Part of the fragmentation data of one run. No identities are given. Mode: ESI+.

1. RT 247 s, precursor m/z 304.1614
mz	norm. int.
124.0760	11
126.0902	10
148.0772	100
149.0796	25
166.0871	36
273.1194	8
273.1584	37
274.1615	8
291.1684	22
295.1526	8

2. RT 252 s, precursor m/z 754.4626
mz	norm. int.
89.0588	47
102.0674	26
133.0863	100
146.0960	29
155.0945	20
177.1135	59
199.1265	18
212.1335	27
221.1364	26
243.1545	15

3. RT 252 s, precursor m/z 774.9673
mz	norm. int.
89.0599	100
102.0678	30
124.0831	35
133.0880	88
146.0937	29
168.1053	23
177.1129	77
199.1281	27
221.1391	65
265.1649	48

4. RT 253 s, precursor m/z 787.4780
mz	norm. int.
80.0548	21
87.0442	18
89.0612	73
117.0926	19
133.0876	100
146.0946	20
155.0985	23
177.1144	59
210.1160	23
221.1401	39

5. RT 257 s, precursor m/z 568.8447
mz	norm. int.
89.0599	92
102.0682	38
124.0809	58
133.0860	100
146.0938	47
155.0994	27
168.1073	25
177.1127	58
199.1251	29
221.1381	29

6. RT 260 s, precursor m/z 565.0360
mz	norm. int.
80.0535	29
89.0588	94
102.0656	41
124.0799	49
133.0839	100
146.0934	25
166.0880	45
177.1098	58
188.1019	36
221.1369	25

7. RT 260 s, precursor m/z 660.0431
mz	norm. int.
89.0589	83
124.0807	26
133.0846	100
146.0926	30
166.0881	22
177.1103	61
188.1016	29
210.1122	24
221.1359	35
254.1396	22

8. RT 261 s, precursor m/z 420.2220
mz	norm. int.
130.0635	24
166.0814	25
180.0968	7
221.1029	7
235.1180	10
280.1172	9
291.1633	31
295.1409	100
296.1434	34
303.1676	11

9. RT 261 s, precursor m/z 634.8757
mz	norm. int.
87.0423	33
89.0585	96
102.0664	43
124.0784	52
133.0841	100
146.0925	31
155.0975	30
168.1041	30
177.1089	69
221.1347	41

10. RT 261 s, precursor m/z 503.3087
mz	norm. int.
89.0586	43
102.0660	51
111.0729	19
124.0776	30
133.0832	29
137.0604	27
177.1067	30
188.1029	20
196.0847	20
503.3102	100

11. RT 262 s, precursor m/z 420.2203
mz	norm. int.
130.0625	22
166.0822	18
180.1004	7
235.1155	5
280.1128	4
291.1671	38
292.1684	9
295.1400	100
296.1433	26
303.1635	11

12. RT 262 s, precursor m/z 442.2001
mz	norm. int.
102.0656	12
147.1177	11
181.0851	13
317.1165	21
319.1335	14
381.9933	12
406.9698	13
428.1335	18
440.1808	15
442.2014	100

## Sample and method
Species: Homo sapiens
MS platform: impact
Study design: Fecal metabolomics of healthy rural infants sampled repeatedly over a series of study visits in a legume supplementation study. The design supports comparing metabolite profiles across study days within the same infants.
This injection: extract: ethanol-water (9:1); material: feces; method: C18 reverse phase, ESI positive, Maxis Impact HD; time: day 6; clinical group: healthy
Study: Malawi Legume Study
Repository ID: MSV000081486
